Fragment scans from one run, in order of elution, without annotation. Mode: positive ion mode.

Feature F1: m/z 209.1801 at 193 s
109.0176 = 8
111.0997 = 22
112.0839 = 16
124.9591 = 28
135.0370 = 33
136.9652 = 100
138.9796 = 69
155.1154 = 20
162.9710 = 29
190.9279 = 23

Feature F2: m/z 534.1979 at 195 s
248.8332 = 22
325.8335 = 100
344.8383 = 19
345.1964 = 23
345.6518 = 20
345.9055 = 30
346.6829 = 29
375.2825 = 22
375.7689 = 45
376.1693 = 43

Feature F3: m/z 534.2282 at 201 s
325.6917 = 44
345.4228 = 100
346.2990 = 72
366.8345 = 47
401.9591 = 55
431.7296 = 70
461.8663 = 52
469.9378 = 87
487.8566 = 51
504.9596 = 46

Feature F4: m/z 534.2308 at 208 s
205.0215 = 88
334.9906 = 100
377.0537 = 59
458.9282 = 84
476.8965 = 64
487.1158 = 40
488.1467 = 39
506.0216 = 37
511.8658 = 95
514.8054 = 96

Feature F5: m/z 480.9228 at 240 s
221.0845 = 58
267.9279 = 100
293.0215 = 63
316.1136 = 24
331.1766 = 34
348.0510 = 26
445.0481 = 18
447.0227 = 73
447.9575 = 31
448.9282 = 93

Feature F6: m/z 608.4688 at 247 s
177.0843 = 11
312.8030 = 11
347.8873 = 30
348.8195 = 43
350.8889 = 10
441.0867 = 18
503.0568 = 13
510.0556 = 12
591.1884 = 100
592.1283 = 33

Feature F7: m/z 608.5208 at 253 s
263.8655 = 83
317.2097 = 42
349.8997 = 44
414.9910 = 52
547.0842 = 43
552.0623 = 71
590.1525 = 94
591.1948 = 100
606.0255 = 42
606.9277 = 30

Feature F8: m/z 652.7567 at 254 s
309.0128 = 20
414.8969 = 17
441.0648 = 21
561.1783 = 11
562.0848 = 11
634.1470 = 13
635.2797 = 100
635.7365 = 20
636.2498 = 57
649.2094 = 10

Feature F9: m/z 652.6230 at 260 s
309.0530 = 46
456.8033 = 26
547.0237 = 47
576.7718 = 53
591.1489 = 57
606.9598 = 56
607.1680 = 36
618.2715 = 31
634.8845 = 100
635.1912 = 54

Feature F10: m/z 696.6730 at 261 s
245.0531 = 28
352.9620 = 29
445.0530 = 27
521.7417 = 42
558.4906 = 36
617.2279 = 39
636.2719 = 36
668.1187 = 35
679.2307 = 100
679.3679 = 29

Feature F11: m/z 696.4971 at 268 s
414.0687 = 51
525.3969 = 24
635.3091 = 42
646.3345 = 30
658.0220 = 36
675.8344 = 45
676.1520 = 24
677.2875 = 44
679.2698 = 80
680.2079 = 100

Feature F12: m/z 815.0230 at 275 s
362.0865 = 31
457.1615 = 52
475.1783 = 41
588.2803 = 58
701.4431 = 100
702.3925 = 31
796.6308 = 84
797.4556 = 68
797.6357 = 30
798.4048 = 31

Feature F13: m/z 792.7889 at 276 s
323.1467 = 7
532.0845 = 12
548.3458 = 34
661.4374 = 41
661.6641 = 7
662.3763 = 11
662.6133 = 8
774.5616 = 100
775.4907 = 20
775.6736 = 20

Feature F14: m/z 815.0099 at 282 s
362.0183 = 42
432.9283 = 43
475.2012 = 63
570.3833 = 41
588.2496 = 79
590.3656 = 42
701.3721 = 50
777.2724 = 57
785.3343 = 48
796.6671 = 100

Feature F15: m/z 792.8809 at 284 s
435.0924 = 30
548.3345 = 60
661.4915 = 100
716.1163 = 27
730.1477 = 29
770.4905 = 40
773.0361 = 30
774.4524 = 87
775.1788 = 58
775.4642 = 62

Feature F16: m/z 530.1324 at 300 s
385.9279 = 35
462.2097 = 38
469.9598 = 100
487.0530 = 43
499.3342 = 60
503.6779 = 60
509.9595 = 69
511.1526 = 65
511.6791 = 41
512.3677 = 37

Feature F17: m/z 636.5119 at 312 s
265.0537 = 25
310.2405 = 33
374.7718 = 34
410.0298 = 100
470.8040 = 27
516.0846 = 30
563.0532 = 30
603.2759 = 33
619.2741 = 33
620.2723 = 35

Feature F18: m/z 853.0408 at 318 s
398.1440 = 19
399.1295 = 5
706.4496 = 100
707.3868 = 46
708.3326 = 9

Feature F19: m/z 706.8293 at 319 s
380.1875 = 5
381.1710 = 5
398.1656 = 82
399.1862 = 19
560.2931 = 100
561.2692 = 34
562.2964 = 4

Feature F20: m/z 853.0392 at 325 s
398.1494 = 13
399.1519 = 5
706.3934 = 100
706.5908 = 8
707.4019 = 38
708.4268 = 7

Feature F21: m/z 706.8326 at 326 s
366.2115 = 9
380.1033 = 6
398.1213 = 60
399.1315 = 16
560.2794 = 100
561.2517 = 48
562.2842 = 7
562.9283 = 6
575.1570 = 6
643.1082 = 6

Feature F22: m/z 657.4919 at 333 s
309.9332 = 27
311.0394 = 22
363.9723 = 27
472.3684 = 26
473.1414 = 43
585.1666 = 100
595.8044 = 24
637.2990 = 76
638.3180 = 25
640.2868 = 41

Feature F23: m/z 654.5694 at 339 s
292.0381 = 13
309.9983 = 65
311.0242 = 9
316.9881 = 9
345.0240 = 24
472.1550 = 100
473.1464 = 23
541.1855 = 11
636.3336 = 60
637.3045 = 10

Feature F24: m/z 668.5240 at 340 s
292.0078 = 32
310.0001 = 29
358.9039 = 11
359.1242 = 11
486.0910 = 62
487.1823 = 11
541.2550 = 13
632.1478 = 9
650.2892 = 100
651.2714 = 55

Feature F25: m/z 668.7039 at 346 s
291.9985 = 14
310.0198 = 46
331.0831 = 10
359.0472 = 23
486.1478 = 100
487.1487 = 23
541.1929 = 8
632.3312 = 9
650.3256 = 43
651.3517 = 8

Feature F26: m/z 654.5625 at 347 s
292.0117 = 14
309.9825 = 44
345.0724 = 18
346.1380 = 6
472.1290 = 100
473.1666 = 16
541.1444 = 7
619.1362 = 6
636.3432 = 37
637.3393 = 11

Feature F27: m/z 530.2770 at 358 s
249.8966 = 31
398.0158 = 98
402.8585 = 30
443.3459 = 54
445.7431 = 43
497.0525 = 33
510.0803 = 35
511.2232 = 66
512.0601 = 100
513.1714 = 83

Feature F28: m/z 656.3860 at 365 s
210.0560 = 63
227.0586 = 24
285.0071 = 22
310.0974 = 28
313.0317 = 50
314.0381 = 24
330.0446 = 51
430.0128 = 100
604.0220 = 16
637.2940 = 24

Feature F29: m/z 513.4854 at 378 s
317.0538 = 12
339.1469 = 7
387.0173 = 100
388.0171 = 23
432.0549 = 10
435.8686 = 12
478.9904 = 7
480.1464 = 6
481.9279 = 12
491.9257 = 7

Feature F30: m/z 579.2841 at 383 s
300.9197 = 100
437.8344 = 11
479.9595 = 8
515.9806 = 9
523.1693 = 12
534.1229 = 11
536.5535 = 11
552.0220 = 7
560.0962 = 9
562.0472 = 8

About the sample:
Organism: Fungi
MS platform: amaZon X
Preparation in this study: Crude extracts of fungal strains in pure culture analysed by UPLC-ESI-MS/MS on an amaZon X ion trap.
Material: crude extract of pure fungal culture
Setting: root endosphere isolate
Method: UPLC-ESI-MS/MS, amaZon X
Study: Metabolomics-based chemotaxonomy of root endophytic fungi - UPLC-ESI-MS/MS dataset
